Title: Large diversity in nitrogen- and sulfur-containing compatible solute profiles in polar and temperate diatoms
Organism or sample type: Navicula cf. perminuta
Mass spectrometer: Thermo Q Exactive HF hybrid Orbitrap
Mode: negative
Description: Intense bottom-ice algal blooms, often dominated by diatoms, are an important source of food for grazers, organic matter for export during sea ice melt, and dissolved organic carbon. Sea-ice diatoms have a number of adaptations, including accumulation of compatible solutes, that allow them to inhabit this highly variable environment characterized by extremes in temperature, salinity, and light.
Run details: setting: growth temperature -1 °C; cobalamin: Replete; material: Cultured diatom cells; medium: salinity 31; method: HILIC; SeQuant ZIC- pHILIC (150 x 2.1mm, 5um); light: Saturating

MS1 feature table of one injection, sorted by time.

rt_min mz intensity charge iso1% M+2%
1.05 123.055 3.3e5 - - -
1.05 118.040 3.2e5 - - -
1.05 198.078 1.9e5 - - -
1.07 227.473 1.7e5 - - -
1.07 169.098 1.0e5 - - -
1.13 92.024 6.5e5 - - -
1.13 120.056 5.6e5 - - -
1.13 133.051 5.1e5 - - -
1.13 121.051 4.6e5 - - -
1.13 105.045 4.4e5 - - -
1.13 134.035 3.7e5 - - -
1.13 110.035 3.5e5 - - -
1.13 111.055 3.5e5 - - -
1.13 163.062 3.5e5 - - -
1.13 148.051 3.4e5 - - -
1.13 157.051 3.4e5 - - -
1.13 150.066 3.3e5 - - -
1.13 186.078 2.9e5 - - -
1.13 159.067 2.8e5 - - -
1.13 147.067 2.7e5 - - -
1.13 146.071 2.6e5 - - -
1.13 135.067 2.3e5 - - -
1.13 177.077 2.2e5 - - -
1.13 138.066 2.1e5 - - -
1.13 189.078 1.9e5 - - -
1.13 172.062 1.8e5 - - -
1.13 107.024 1.1e5 - - -
1.14 60.967 3.9e5 - - -
1.16 297.153 9.7e4 - - -
1.19 87.008 1.4e5 - - -
1.21 61.005 3.3e5 - - -
1.21 60.979 3.0e5 - - -
1.21 60.974 1.8e5 - - -
1.21 61.010 1.7e5 - - -
1.22 339.904 2.4e5 - - -
1.24 61.017 6.0e5 - - -
1.24 61.027 2.7e5 - - -
1.28 146.024 9.9e4 - - -
1.30 239.140 8.2e4 - - -
1.31 115.003 1.7e5 - - -
1.33 120.056 6.6e5 - - -
1.33 130.040 5.5e5 - - -
1.33 131.035 5.3e5 - - -
1.33 121.051 4.7e5 - - -
1.33 118.040 4.3e5 - - -
1.33 171.067 4.3e5 - - -
1.33 157.051 4.0e5 - - -
1.33 133.051 3.5e5 - - -
1.33 134.035 2.6e5 - - -
1.33 186.078 2.5e5 - - -
1.33 124.051 1.5e5 - - -
1.35 95.024 1.1e5 - - -
1.36 60.957 2.9e5 - - -
1.36 91.021 1.5e5 - - -
1.38 167.057 1.1e5 - - -
1.41 74.993 9.3e4 - - -
1.42 84.008 1.3e5 - - -
1.45 89.023 1.4e5 - - -
1.47 195.905 1.1e5 - - -
1.47 206.163 1.1e5 - - -
1.48 61.010 1.4e5 - - -
1.50 213.073 2.2e5 - - -
1.52 146.965 4.4e5 - - -
1.52 61.027 2.9e5 - - -
1.52 311.169 2.1e5 - - -
1.52 150.066 1.7e5 - - -
1.53 61.017 6.6e5 - - -
1.53 60.869 5.8e5 - - -
1.53 227.467 1.8e5 - - -
1.53 239.140 1.1e5 - - -
1.53 139.937 9.0e4 - - -
1.55 99.019 1.7e5 - - -
1.58 235.121 9.4e4 - - -
1.61 63.999 1.4e5 - - -
1.61 72.992 1.1e5 - - -
1.64 120.056 5.8e5 - - -
1.64 105.045 5.1e5 - - -
1.64 123.055 4.4e5 - - -
1.64 317.140 1.9e5 - - -
1.64 184.984 1.3e5 - - -
1.67 92.024 7.2e5 - - -
1.67 145.051 5.3e5 - - -
1.67 68.013 3.9e5 - - -
1.67 111.055 3.6e5 - - -
1.67 136.051 3.5e5 - - -
1.67 95.024 3.1e5 - - -
1.67 148.051 2.8e5 - - -
1.67 65.997 2.7e5 - - -
1.67 122.035 2.6e5 - - -
1.67 138.066 1.9e5 - - -
1.67 107.024 1.9e5 - - -
1.69 325.185 1.7e5 - - -
1.70 146.024 1.0e5 - - -
1.72 239.129 1.6e5 - - -
1.73 61.017 4.1e5 - - -
1.73 277.145 2.7e5 - - -
1.73 251.202 2.1e5 - - -
1.73 371.077 2.1e5 - - -
1.73 117.018 1.5e5 - - -
1.73 254.140 1.2e5 - - -
1.75 61.005 2.9e5 - - -
1.75 227.459 2.2e5 - - -
1.75 109.941 1.4e5 - - -
1.77 325.202 3.9e5 - - -
1.77 221.154 3.4e5 - - -
1.77 235.170 2.5e5 - - -
1.77 227.461 2.1e5 - - -
1.77 322.244 1.5e5 - - -
1.78 227.201 1.9e5 - - -
1.78 115.039 1.6e5 - - -
1.78 136.891 1.2e5 - - -
1.80 223.170 3.8e5 - - -
1.80 396.203 3.7e5 - - -
1.80 338.240 3.5e5 - - -
1.80 256.236 3.2e5 - - -
1.80 433.132 2.0e5 - - -
1.80 309.171 1.4e5 - - -
1.81 369.184 4.3e5 - - -
1.81 155.071 2.0e5 - - -
1.81 371.181 1.8e5 - - -
1.81 417.190 1.6e5 - - -
1.81 183.066 1.5e5 - - -
1.81 202.186 1.5e5 - - -
1.81 345.171 1.3e5 - - -
1.81 197.154 1.1e5 - - -
1.83 185.154 5.5e5 - - -
1.83 187.133 2.7e5 - - -
1.83 61.005 1.7e5 - - -
1.83 295.192 1.5e5 - - -
1.83 297.171 1.5e5 - - -
1.83 146.024 1.2e5 - - -
1.83 167.057 1.1e5 - - -
1.84 214.080 3.4e5 - - -
1.84 61.027 2.9e5 - - -
1.84 401.088 2.7e5 - - -
1.84 241.181 1.7e5 - - -
1.84 237.080 9.6e4 - - -
1.86 267.197 4.3e5 - - -
1.86 365.234 3.3e5 - - -
1.86 547.223 2.1e5 - - -
1.86 186.078 2.1e5 - - -
1.86 253.145 1.9e5 - - -
1.86 183.004 1.8e5 - - -
1.86 233.155 1.4e5 - - -
1.86 319.192 1.2e5 - - -
1.87 263.165 5.4e5 1 23 -
1.87 133.051 3.9e5 - - -
1.87 209.094 3.3e5 - - -
1.87 159.067 2.5e5 - - -
1.87 354.234 2.4e5 - - -
1.87 305.176 1.7e5 - - -
1.89 169.086 1.7e5 - - -
1.90 499.222 5.2e5 1 27 -
1.90 60.957 2.7e5 - - -
1.90 175.062 1.7e5 - - -
1.90 171.132 1.3e5 - - -
1.92 243.196 1.9e5 - - -
1.92 88.039 1.2e5 - - -
1.93 60.979 2.8e5 - - -
1.95 347.187 2.5e5 - - -
1.95 61.010 1.3e5 - - -
1.96 159.102 3.4e5 - - -
1.96 279.160 1.8e5 - - -
1.96 177.091 1.7e5 - - -
1.96 239.140 1.2e5 - - -
1.96 155.107 9.0e4 - - -
1.98 327.218 2.6e5 - - -
1.98 201.113 2.6e5 - - -
1.99 471.191 1.7e5 - - -
1.99 207.102 1.4e5 - - -
1.99 199.133 1.4e5 - - -
2.01 127.112 1.9e5 - - -
2.01 84.008 1.3e5 - - -
2.01 109.941 1.1e5 - - -
2.01 283.630 9.6e4 - - -
2.02 132.056 6.8e5 - - -
2.02 92.024 5.9e5 - - -
2.02 105.045 5.3e5 - - -
2.02 120.056 4.9e5 - - -
2.02 145.051 4.9e5 - - -
2.02 82.029 4.7e5 - - -
2.02 112.984 4.2e5 - - -
2.02 215.074 3.6e5 - - -
2.02 86.024 3.4e5 - - -
2.02 118.040 3.0e5 - - -
2.02 99.019 1.8e5 - - -
2.02 114.019 1.6e5 - - -
2.02 175.062 1.5e5 - - -
2.02 283.637 1.1e5 - - -
2.02 72.992 9.5e4 - - -
2.04 414.214 6.2e5 - - -
2.04 81.045 4.9e5 - - -
2.04 356.249 2.5e5 - - -
2.04 108.056 1.5e5 - - -
2.04 60.974 1.4e5 - - -
2.04 155.070 1.4e5 - - -
2.04 87.008 1.3e5 - - -
2.05 196.010 2.3e5 - - -
2.05 215.165 2.1e5 - - -
2.05 373.200 1.9e5 - - -
2.05 451.143 1.5e5 - - -
2.07 60.983 5.8e5 - - -
2.07 141.091 1.8e5 - - -
2.07 88.039 1.4e5 - - -
2.07 155.107 1.1e5 - - -
2.07 185.118 9.9e4 - - -
2.08 145.086 3.4e5 - - -
2.08 227.201 1.6e5 - - -
2.10 187.097 1.1e5 - - -
2.12 129.055 4.0e5 - - -
2.13 157.015 5.8e5 - - -
2.13 92.024 5.8e5 - - -
2.13 81.045 4.3e5 - - -
2.13 163.062 3.6e5 - - -
2.13 148.051 3.0e5 - - -
2.13 110.035 3.0e5 - - -
2.13 137.023 3.0e5 - - -
2.13 147.067 2.8e5 - - -
2.13 61.027 2.6e5 - - -
2.13 173.082 1.9e5 - - -
2.13 162.066 1.7e5 - - -
2.15 132.056 5.9e5 - - -
2.15 201.149 5.6e5 - - -
2.15 179.034 4.0e5 - - -
2.15 93.033 3.5e5 - - -
2.15 111.055 3.0e5 - - -
2.15 150.066 2.4e5 - - -
2.16 215.083 2.6e5 - - -
2.16 117.018 1.4e5 - - -
2.16 127.075 1.0e5 - - -
2.16 99.925 9.6e4 - - -
2.18 365.197 4.6e5 1 24 -
2.18 61.005 2.1e5 - - -
2.18 180.033 2.0e5 - - -
2.19 242.176 2.0e5 - - -
2.19 169.086 1.4e5 - - -
2.21 381.192 1.2e5 - - -
2.22 383.096 3.9e5 - - -
2.22 61.027 2.5e5 - - -
2.22 154.086 2.2e5 - - -
2.22 146.024 1.3e5 - - -
2.24 171.102 4.8e5 - - -
2.24 134.035 3.6e5 - - -
2.24 367.213 2.8e5 - - -
2.24 138.019 2.6e5 - - -
2.24 60.974 1.8e5 - - -
2.24 229.156 1.7e5 - - -
2.24 381.089 1.5e5 - - -
2.24 185.082 1.2e5 - - -
2.24 97.040 9.7e4 - - -
2.25 227.201 1.7e5 - - -
2.25 149.060 1.0e5 - - -
2.27 89.023 1.0e5 - - -
2.29 187.133 1.3e5 - - -
2.29 167.057 8.9e4 - - -
2.29 87.008 8.9e4 - - -
2.30 61.009 1.7e5 - - -
2.32 146.965 2.7e5 - - -
2.32 157.086 2.1e5 - - -
2.32 277.145 1.1e5 - - -
2.33 61.115 6.1e5 - - -
2.33 60.869 5.8e5 - - -
2.33 131.070 5.4e5 - - -
2.33 318.102 3.5e5 - - -
2.33 169.008 2.9e5 - - -
2.33 227.453 2.2e5 - - -
2.33 189.113 1.6e5 - - -
2.36 96.008 1.6e5 - - -
2.36 100.039 1.1e5 - - -
2.38 163.076 5.0e5 - - -
2.38 135.044 4.9e5 - - -
2.38 293.176 1.3e5 - - -
2.39 115.039 7.3e5 - - -
2.39 117.018 9.5e4 - - -
2.39 238.128 8.6e4 - - -
2.42 61.027 2.8e5 - - -
2.42 155.071 2.5e5 - - -
2.42 60.958 1.7e5 - - -
2.44 146.024 1.2e5 - - -
2.44 148.951 1.1e5 - - -
2.46 60.957 3.3e5 - - -
2.46 151.039 1.8e5 - - -
2.46 156.996 1.5e5 - - -
2.46 169.097 1.4e5 - - -
2.47 167.087 1.7e5 - - -
2.49 61.027 3.2e5 - - -
2.49 96.008 1.9e5 - - -
2.49 60.974 1.8e5 - - -
2.49 61.011 1.6e5 - - -
2.50 61.017 5.3e5 - - -
2.50 88.003 1.2e5 - - -
2.52 132.056 6.9e5 - - -
2.52 145.051 6.6e5 - - -
2.52 68.013 6.4e5 - - -
2.52 173.118 4.9e5 - - -
2.52 136.051 4.7e5 - - -
2.52 82.029 4.5e5 - - -
2.52 81.045 4.5e5 - - -
2.52 150.066 3.4e5 - - -
2.52 99.019 3.0e5 - - -
2.52 114.019 3.0e5 - - -
2.52 214.080 2.8e5 - - -
2.52 105.045 2.5e5 - - -
2.52 132.048 2.4e5 - - -
2.52 180.015 2.4e5 - - -
2.52 95.024 2.3e5 - - -
2.52 138.066 2.3e5 - - -
2.52 118.040 1.8e5 - - -
2.53 167.057 1.4e5 - - -
2.55 60.979 2.3e5 - - -
2.58 135.944 6.3e5 - - -
2.58 265.158 4.3e5 - - -
2.58 213.074 2.7e5 - - -
2.58 171.024 1.6e5 - - -
2.58 60.974 1.2e5 - - -
2.58 283.637 1.0e5 - - -
2.59 88.039 1.2e5 - - -
2.59 72.008 1.1e5 - - -
2.59 157.086 1.1e5 - - -
2.61 227.140 2.5e5 - - -
2.61 227.455 1.9e5 - - -
2.62 237.124 6.7e5 - - -
2.62 193.066 3.2e5 - - -
2.66 140.009 6.3e5 - - -
2.66 214.079 2.4e5 - - -
2.66 124.051 2.0e5 - - -
2.66 111.055 1.6e5 - - -
2.66 96.056 1.3e5 - - -
2.66 117.018 1.2e5 - - -
2.66 175.062 1.1e5 - - -
2.67 312.171 6.3e5 1 32 -
2.67 163.076 4.5e5 - - -
2.67 101.023 3.4e5 - - -
2.69 159.102 6.4e5 - - -
2.69 129.055 5.5e5 - - -
2.69 92.020 5.3e5 - - -
2.69 117.055 3.8e5 - - -
2.69 383.208 3.2e5 - - -
2.69 199.097 3.2e5 - - -
2.69 143.070 3.0e5 - - -
2.69 187.097 3.0e5 - - -
2.69 201.124 2.8e5 - - -
2.69 129.018 2.7e5 - - -
2.69 99.044 2.1e5 - - -
2.69 145.086 1.8e5 - - -
2.69 114.055 1.4e5 - - -
2.70 107.043 2.2e5 - - -
2.70 148.051 2.1e5 - - -
2.70 171.067 2.0e5 - - -
2.70 159.067 1.8e5 - - -
2.70 110.035 1.7e5 - - -
2.70 122.035 1.7e5 - - -
2.70 107.024 1.4e5 - - -
2.70 185.082 1.1e5 - - -
2.72 132.056 4.8e5 - - -
2.72 102.055 2.4e5 - - -
2.72 122.024 1.7e5 - - -
2.73 61.027 2.9e5 - - -
2.73 60.979 2.3e5 - - -
2.75 214.080 2.4e5 - - -
2.75 84.008 2.0e5 - - -
2.75 71.013 1.7e5 - - -
2.75 100.039 9.8e4 - - -
2.75 90.970 9.1e4 - - -
2.76 61.115 4.9e5 - - -
2.76 60.869 4.8e5 - - -
2.76 239.140 1.1e5 - - -
2.78 227.201 1.6e5 - - -
2.78 100.984 1.6e5 - - -
2.78 172.957 9.6e4 - - -
2.79 130.040 2.7e5 - - -
2.79 186.078 1.3e5 - - -
2.81 121.051 1.9e5 - - -
2.81 169.098 1.4e5 - - -
2.82 74.993 1.7e5 - - -
2.82 193.066 1.2e5 - - -
2.84 157.051 1.3e5 - - -
2.84 123.901 1.1e5 - - -
2.86 157.012 1.0e5 - - -
2.87 146.024 1.3e5 - - -
2.87 88.003 1.3e5 - - -
2.89 112.998 1.4e5 - - -
2.89 239.140 1.3e5 - - -
2.90 337.906 5.0e5 - - -
2.90 60.978 1.5e5 - - -
2.92 61.036 2.5e5 - - -
2.93 164.035 1.9e5 - - -
2.93 107.024 1.1e5 - - -
2.96 72.992 1.3e5 - - -
2.98 267.120 1.4e5 - - -
2.98 206.163 1.0e5 - - -
2.99 71.013 1.8e5 - - -
3.04 61.027 3.1e5 - - -
3.06 213.074 2.1e5 - - -
3.07 95.979 3.1e5 - - -
3.07 293.176 9.0e4 - - -
3.09 107.035 5.5e5 - - -
3.09 171.067 1.1e5 - - -
3.10 82.040 3.3e5 - - -
3.10 81.045 1.8e5 - - -
